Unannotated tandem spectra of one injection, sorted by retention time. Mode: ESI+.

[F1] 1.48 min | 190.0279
moz 162.0303; int 100
moz 144.0172; int 40
moz 116.0190; int 34
moz 89.0032; int 9
moz 163.0338; int 8

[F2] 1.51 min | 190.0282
moz 162.0301; int 100
moz 144.0172; int 40
moz 116.0187; int 33
moz 89.0037; int 9
moz 163.0330; int 7

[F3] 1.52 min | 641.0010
moz 602.0228; int 100

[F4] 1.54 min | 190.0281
moz 162.0297; int 100
moz 144.0181; int 41
moz 116.0183; int 36
moz 163.0346; int 12
moz 89.0045; int 8
moz 145.0202; int 5

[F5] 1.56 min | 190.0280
moz 162.0303; int 100
moz 144.0173; int 31
moz 116.0187; int 30
moz 89.0041; int 8
moz 163.0325; int 6

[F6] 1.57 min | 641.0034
moz 602.0202; int 100
moz 327.4873; int 31

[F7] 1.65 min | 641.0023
moz 602.0226; int 100
moz 327.4833; int 22

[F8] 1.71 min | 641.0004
moz 602.0180; int 100
moz 641.0038; int 27
moz 603.0226; int 26

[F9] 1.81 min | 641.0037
moz 602.0212; int 100
moz 603.0311; int 26
moz 622.0287; int 22

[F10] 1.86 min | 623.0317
moz 623.0314; int 100
moz 540.0037; int 88
moz 477.9843; int 31
moz 558.0143; int 31
moz 475.9895; int 20
moz 393.9623; int 17
moz 455.9820; int 16
moz 415.9650; int 13
moz 413.9695; int 11
moz 331.9431; int 11

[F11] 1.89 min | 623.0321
moz 623.0311; int 100
moz 540.0040; int 90
moz 477.9854; int 35
moz 558.0137; int 30
moz 475.9889; int 21
moz 393.9624; int 19
moz 455.9824; int 19
moz 413.9700; int 14
moz 415.9660; int 13
moz 331.9433; int 12

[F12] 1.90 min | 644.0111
moz 644.0101; int 100
moz 602.0187; int 27

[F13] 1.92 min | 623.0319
moz 623.0320; int 100
moz 540.0037; int 84
moz 477.9854; int 33
moz 558.0148; int 27
moz 393.9623; int 21
moz 475.9902; int 19
moz 455.9826; int 17
moz 413.9703; int 12
moz 415.9667; int 12
moz 331.9434; int 11

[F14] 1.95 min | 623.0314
moz 623.0320; int 100
moz 540.0037; int 87
moz 477.9851; int 32
moz 558.0148; int 27
moz 475.9890; int 19
moz 393.9626; int 18
moz 455.9827; int 16
moz 331.9430; int 11
moz 413.9689; int 11
moz 415.9659; int 10

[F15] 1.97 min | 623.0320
moz 623.0316; int 100
moz 540.0035; int 96
moz 477.9845; int 38
moz 558.0145; int 29
moz 475.9893; int 23
moz 393.9625; int 21
moz 455.9833; int 19
moz 413.9707; int 14
moz 415.9645; int 13
moz 331.9434; int 12

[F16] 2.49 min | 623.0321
moz 623.0317; int 100
moz 540.0039; int 94
moz 477.9854; int 36
moz 558.0144; int 32
moz 393.9622; int 21
moz 475.9895; int 21
moz 455.9834; int 19
moz 413.9699; int 14
moz 415.9658; int 13
moz 541.0068; int 12

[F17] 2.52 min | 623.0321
moz 623.0312; int 100
moz 540.0031; int 86
moz 477.9852; int 35
moz 558.0144; int 29
moz 393.9627; int 23
moz 475.9894; int 20
moz 455.9818; int 19
moz 413.9699; int 14
moz 415.9648; int 12
moz 331.9430; int 11

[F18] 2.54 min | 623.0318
moz 623.0311; int 100
moz 540.0038; int 97
moz 477.9851; int 39
moz 558.0146; int 31
moz 455.9832; int 21
moz 475.9902; int 21
moz 393.9628; int 20
moz 413.9715; int 14
moz 331.9427; int 12
moz 415.9659; int 12

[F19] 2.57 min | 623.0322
moz 623.0311; int 100
moz 540.0042; int 85
moz 477.9852; int 32
moz 558.0151; int 28
moz 393.9642; int 20
moz 475.9895; int 19
moz 455.9826; int 17
moz 415.9651; int 12
moz 413.9708; int 12
moz 541.0062; int 10

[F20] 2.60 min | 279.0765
moz 124.0570; int 100
moz 108.0122; int 80
moz 204.0228; int 71
moz 155.9855; int 48
moz 186.0114; int 35
moz 92.0151; int 30
moz 213.0939; int 21
moz 279.0760; int 12
moz 122.0410; int 10
moz 95.0256; int 8

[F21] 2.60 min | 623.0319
moz 623.0316; int 100
moz 540.0035; int 97
moz 477.9848; int 36
moz 558.0154; int 28
moz 393.9638; int 20
moz 475.9894; int 19
moz 455.9822; int 18
moz 415.9650; int 13
moz 541.0052; int 12
moz 413.9707; int 12

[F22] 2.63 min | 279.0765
moz 124.0572; int 100
moz 108.0124; int 70
moz 204.0225; int 56
moz 155.9859; int 53
moz 186.0109; int 27
moz 92.0146; int 27
moz 213.0931; int 18
moz 279.0762; int 13
moz 122.0415; int 10
moz 95.0267; int 6

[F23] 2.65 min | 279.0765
moz 124.0573; int 100
moz 108.0128; int 70
moz 204.0232; int 54
moz 155.9862; int 48
moz 92.0153; int 26
moz 186.0112; int 23
moz 213.0931; int 19
moz 279.0768; int 10
moz 122.0421; int 10
moz 125.0607; int 9

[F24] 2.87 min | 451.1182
moz 151.0128; int 100
moz 149.0334; int 41
moz 239.0375; int 33
moz 266.0615; int 32
moz 178.0382; int 25
moz 178.1014; int 19
moz 177.0319; int 18
moz 284.0700; int 16
moz 193.0281; int 13
moz 240.0385; int 11

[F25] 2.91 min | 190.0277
moz 172.0156; int 100
moz 190.0280; int 66
moz 144.0178; int 54
moz 116.0182; int 49
moz 173.0199; int 18
moz 128.0219; int 16
moz 118.0327; int 7
moz 89.0040; int 6
moz 145.0185; int 6
moz 117.0382; int 5

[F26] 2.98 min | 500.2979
moz 500.2972; int 100
moz 482.2836; int 11
moz 483.2918; int 3
moz 134.0677; int 3
moz 484.2988; int 2
moz 121.0585; int 2
moz 454.2929; int 2
moz 135.0748; int 2
moz 214.1043; int 2
moz 498.2830; int 1

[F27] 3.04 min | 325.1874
moz 325.1859; int 100
moz 323.1339; int 15
moz 307.1800; int 9
moz 252.1785; int 7
moz 107.0545; int 7
moz 205.1045; int 5
moz 165.0677; int 5
moz 173.0725; int 4
moz 231.1186; int 4
moz 249.1054; int 4

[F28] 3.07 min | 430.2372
moz 216.1034; int 100
moz 159.0394; int 38
moz 217.1078; int 16
moz 123.0867; int 16
moz 115.0084; int 14
moz 430.2386; int 12
moz 99.0096; int 6
moz 242.1198; int 6
moz 102.0590; int 5
moz 151.0127; int 5

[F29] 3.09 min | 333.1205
moz 207.0786; int 100
moz 333.1208; int 18
moz 95.0517; int 13
moz 119.0558; int 13
moz 208.0823; int 10
moz 105.0344; int 9
moz 147.0935; int 8
moz 135.0124; int 8
moz 211.0878; int 8
moz 131.0595; int 8

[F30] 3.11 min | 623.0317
moz 623.0316; int 100
moz 540.0034; int 90
moz 477.9848; int 35
moz 558.0154; int 30
moz 393.9629; int 21
moz 455.9824; int 20
moz 475.9893; int 18
moz 413.9698; int 14
moz 415.9654; int 13
moz 541.0069; int 11

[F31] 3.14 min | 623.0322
moz 623.0312; int 100
moz 540.0037; int 93
moz 477.9843; int 36
moz 558.0152; int 30
moz 393.9626; int 21
moz 475.9901; int 21
moz 455.9820; int 18
moz 413.9699; int 14
moz 415.9651; int 13
moz 541.0067; int 10

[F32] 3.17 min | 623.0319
moz 623.0319; int 100
moz 540.0041; int 94
moz 477.9848; int 37
moz 558.0148; int 30
moz 393.9629; int 22
moz 475.9884; int 21
moz 455.9818; int 19
moz 415.9655; int 14
moz 331.9425; int 13
moz 413.9701; int 12

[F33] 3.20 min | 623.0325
moz 623.0318; int 100
moz 540.0039; int 92
moz 477.9857; int 36
moz 558.0147; int 28
moz 393.9636; int 19
moz 475.9890; int 19
moz 455.9820; int 18
moz 413.9701; int 14
moz 415.9650; int 13
moz 331.9426; int 11

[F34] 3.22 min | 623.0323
moz 623.0316; int 100
moz 540.0038; int 96
moz 477.9843; int 37
moz 558.0143; int 30
moz 393.9625; int 22
moz 475.9890; int 21
moz 455.9824; int 19
moz 415.9651; int 14
moz 413.9688; int 14
moz 331.9423; int 12

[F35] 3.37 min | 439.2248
moz 439.2223; int 100
moz 437.2083; int 15
moz 369.1803; int 14
moz 259.1521; int 11
moz 436.2554; int 9
moz 213.1028; int 6
moz 221.1148; int 5
moz 111.0147; int 5
moz 177.0690; int 5
moz 265.0994; int 5

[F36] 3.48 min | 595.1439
moz 147.0173; int 100
moz 287.0422; int 36
moz 148.0201; int 11
moz 291.0741; int 7
moz 288.0447; int 7
moz 119.0187; int 4

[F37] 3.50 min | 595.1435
moz 147.0175; int 100
moz 287.0423; int 34
moz 148.0207; int 11
moz 288.0430; int 8
moz 291.0724; int 8
moz 119.0182; int 5
moz 165.0307; int 5

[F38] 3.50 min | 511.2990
moz 511.2986; int 100
moz 453.2585; int 54
moz 509.2697; int 29
moz 454.2562; int 21
moz 335.2270; int 13
moz 133.0720; int 11
moz 157.0755; int 11
moz 455.2649; int 10
moz 508.2918; int 10
moz 159.0905; int 9

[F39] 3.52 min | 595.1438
moz 147.0174; int 100
moz 287.0411; int 71
moz 288.0431; int 15
moz 148.0222; int 10
moz 593.2903; int 9
moz 119.0182; int 6
moz 309.1912; int 6
moz 557.3079; int 5

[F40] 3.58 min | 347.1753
moz 201.0701; int 100
moz 159.0551; int 28
moz 161.0352; int 28
moz 227.0882; int 28
moz 329.1638; int 22
moz 145.0748; int 13
moz 219.0866; int 12
moz 185.0732; int 11
moz 171.0579; int 11
moz 105.0372; int 10

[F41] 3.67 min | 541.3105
moz 541.3117; int 100
moz 539.2937; int 42
moz 485.2547; int 9
moz 229.1249; int 9
moz 497.2919; int 8
moz 109.0709; int 7
moz 215.1210; int 6
moz 539.2194; int 6
moz 147.9796; int 5
moz 351.2384; int 5

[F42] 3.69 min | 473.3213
moz 473.3213; int 100
moz 173.1100; int 44
moz 287.1496; int 38
moz 95.0514; int 32
moz 217.1032; int 32
moz 159.0911; int 31
moz 437.2969; int 31
moz 109.0698; int 29
moz 133.0740; int 28
moz 107.0535; int 28

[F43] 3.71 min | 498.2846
moz 125.9925; int 100
moz 355.2531; int 28
moz 337.2414; int 26
moz 480.2756; int 18
moz 159.0911; int 15
moz 173.1080; int 10
moz 319.2316; int 10
moz 483.3030; int 10
moz 147.0896; int 10
moz 211.1273; int 10

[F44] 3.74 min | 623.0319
moz 623.0321; int 100
moz 540.0037; int 89
moz 477.9846; int 35
moz 558.0151; int 31
moz 393.9633; int 22
moz 475.9902; int 21
moz 455.9820; int 18
moz 413.9688; int 14
moz 415.9658; int 12
moz 331.9429; int 11

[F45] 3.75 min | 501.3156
moz 501.3163; int 100
moz 233.1357; int 17
moz 483.3052; int 16
moz 173.1088; int 14
moz 187.1250; int 14
moz 499.2992; int 14
moz 161.1078; int 11
moz 189.1416; int 10
moz 147.0902; int 10
moz 133.0726; int 9

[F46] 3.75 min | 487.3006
moz 487.3000; int 100
moz 485.2855; int 70
moz 469.3250; int 48
moz 187.1262; int 43
moz 121.0718; int 39
moz 217.1037; int 38
moz 159.0912; int 37
moz 409.2633; int 36
moz 145.0748; int 35
moz 171.0932; int 35

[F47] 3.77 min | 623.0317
moz 623.0320; int 100
moz 540.0044; int 89
moz 477.9852; int 35
moz 558.0153; int 29
moz 475.9896; int 23
moz 393.9626; int 21
moz 455.9812; int 17
moz 413.9702; int 14
moz 415.9654; int 13
moz 331.9443; int 12

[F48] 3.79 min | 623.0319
moz 623.0314; int 100
moz 540.0037; int 87
moz 477.9850; int 34
moz 558.0139; int 29
moz 393.9625; int 22
moz 475.9886; int 21
moz 455.9816; int 20
moz 413.9704; int 13
moz 415.9653; int 13
moz 331.9419; int 12

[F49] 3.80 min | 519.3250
moz 473.3216; int 100
moz 519.3279; int 98
moz 187.1264; int 71
moz 517.2729; int 57
moz 517.3118; int 49
moz 203.1227; int 48
moz 233.1350; int 47
moz 437.2982; int 41
moz 483.3036; int 34
moz 474.3265; int 30

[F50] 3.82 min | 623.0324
moz 623.0308; int 100
moz 540.0035; int 96
moz 477.9837; int 34
moz 558.0140; int 28
moz 475.9878; int 21
moz 393.9629; int 20
moz 455.9817; int 19
moz 331.9422; int 13
moz 415.9654; int 13
moz 413.9695; int 12

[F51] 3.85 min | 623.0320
moz 623.0318; int 100
moz 540.0042; int 90
moz 477.9854; int 32
moz 558.0146; int 26
moz 393.9626; int 20
moz 475.9889; int 20
moz 455.9830; int 17
moz 413.9701; int 12
moz 415.9648; int 11
moz 331.9442; int 9

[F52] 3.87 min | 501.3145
moz 499.2967; int 100
moz 501.3151; int 92
moz 464.2766; int 77
moz 173.1099; int 59
moz 187.1254; int 54
moz 159.0909; int 46
moz 439.2799; int 40
moz 175.1240; int 39
moz 187.0900; int 38
moz 133.0731; int 38

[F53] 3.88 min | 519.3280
moz 519.3276; int 100
moz 173.1093; int 30
moz 187.1264; int 22
moz 175.1242; int 22
moz 501.3163; int 22
moz 455.3090; int 22
moz 215.1234; int 21
moz 517.3040; int 21
moz 231.1194; int 17
moz 205.1396; int 16

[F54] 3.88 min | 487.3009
moz 487.2985; int 100
moz 469.2893; int 74
moz 173.1093; int 73
moz 147.0906; int 72
moz 159.0937; int 69
moz 485.2862; int 68
moz 471.3033; int 64
moz 133.0724; int 63
moz 187.1246; int 58
moz 145.0753; int 52

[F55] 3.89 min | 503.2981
moz 501.3170; int 100
moz 173.1098; int 18
moz 483.3055; int 13
moz 161.1067; int 13
moz 464.2782; int 13
moz 187.1255; int 12
moz 467.3096; int 10
moz 465.2884; int 10
moz 133.0725; int 10
moz 233.1368; int 10

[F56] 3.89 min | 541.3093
moz 541.3110; int 100
moz 539.2936; int 48
moz 539.2598; int 32
moz 538.2493; int 18
moz 498.3238; int 11
moz 497.2824; int 8
moz 133.0710; int 8
moz 193.1109; int 7
moz 520.2395; int 6
moz 499.3040; int 6

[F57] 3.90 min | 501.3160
moz 501.3162; int 100
moz 464.2781; int 18
moz 483.3072; int 18
moz 173.1091; int 18
moz 499.2996; int 15
moz 175.1246; int 15
moz 187.1261; int 14
moz 147.0896; int 12
moz 201.1436; int 11
moz 161.1068; int 11

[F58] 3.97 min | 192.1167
moz 119.0188; int 100
moz 91.0199; int 49
moz 109.0330; int 16
moz 192.1155; int 14
moz 72.0061; int 8
moz 135.0194; int 8
moz 65.0011; int 7
moz 110.0399; int 6
moz 120.0241; int 5

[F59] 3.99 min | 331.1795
moz 203.0860; int 100
moz 159.0560; int 34
moz 331.1790; int 25
moz 313.1666; int 21
moz 215.0877; int 19
moz 171.0567; int 17
moz 145.0380; int 16
moz 204.0894; int 12
moz 229.1036; int 10
moz 267.1583; int 10

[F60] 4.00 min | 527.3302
moz 527.3318; int 100
moz 525.3138; int 53
moz 524.3022; int 12
moz 483.3363; int 3
moz 421.2683; int 3
moz 147.0896; int 3
moz 465.2617; int 3
moz 173.0729; int 3
moz 161.1080; int 3
moz 255.1208; int 3

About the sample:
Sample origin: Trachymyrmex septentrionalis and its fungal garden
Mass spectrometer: impact HD
Material: fungus garden
Extract: dichloromethane:methanol 2:1
Latitude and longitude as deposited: 39.87 N, 74.53 W
Data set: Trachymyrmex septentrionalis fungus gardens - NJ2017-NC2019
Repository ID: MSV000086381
